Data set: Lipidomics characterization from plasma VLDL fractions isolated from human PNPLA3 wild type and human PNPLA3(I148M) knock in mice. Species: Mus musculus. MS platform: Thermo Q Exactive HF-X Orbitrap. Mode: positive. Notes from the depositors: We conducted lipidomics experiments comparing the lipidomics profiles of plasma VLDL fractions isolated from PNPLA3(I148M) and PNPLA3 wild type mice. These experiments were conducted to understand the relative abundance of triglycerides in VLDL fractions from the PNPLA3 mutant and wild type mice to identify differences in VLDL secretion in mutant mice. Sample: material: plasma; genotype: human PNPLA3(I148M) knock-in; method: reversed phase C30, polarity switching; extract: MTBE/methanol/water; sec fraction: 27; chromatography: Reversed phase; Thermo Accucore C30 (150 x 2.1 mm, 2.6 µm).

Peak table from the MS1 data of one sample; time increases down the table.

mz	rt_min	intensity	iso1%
510.4046	21.72	3.5e5	-
280.0966	21.72	3.1e5	-
679.6352	21.72	2.9e5	-
212.6920	21.72	2.7e5	-
235.1551	21.72	2.5e5	-
268.1398	21.72	2.1e5	-
770.6456	21.73	4.4e5	-
329.2457	21.73	3.6e5	-
283.1873	21.73	2.3e5	-
563.5338	21.73	2.0e5	-
683.6090	21.74	8.4e5	-
203.1795	21.74	8.1e5	-
735.5481	21.74	7.2e5	54
882.7960	21.74	7.0e5	-
217.1951	21.74	6.9e5	-
233.2263	21.74	6.3e5	-
219.2106	21.74	6.1e5	-
224.8137	21.74	5.0e5	-
229.1949	21.74	4.4e5	-
386.3779	21.74	3.4e5	-
328.2848	21.74	3.1e5	-
668.6173	21.74	3.0e5	-
214.1801	21.74	2.7e5	-
282.1175	21.74	2.6e5	-
400.3207	21.74	2.6e5	-
430.3642	21.74	2.2e5	-
255.1449	21.74	1.9e5	-
207.1491	21.74	1.8e5	-
287.2732	21.76	9.6e5	-
303.1799	21.76	9.4e5	-
273.2575	21.76	9.2e5	-
244.1908	21.76	8.4e5	-
259.2420	21.76	8.4e5	-
683.6576	21.76	8.2e5	-
247.2420	21.76	7.9e5	-
474.3904	21.76	7.0e5	45
201.1639	21.76	6.6e5	-
331.1125	21.76	6.4e5	-
229.1547	21.76	5.9e5	-
277.1281	21.76	5.1e5	-
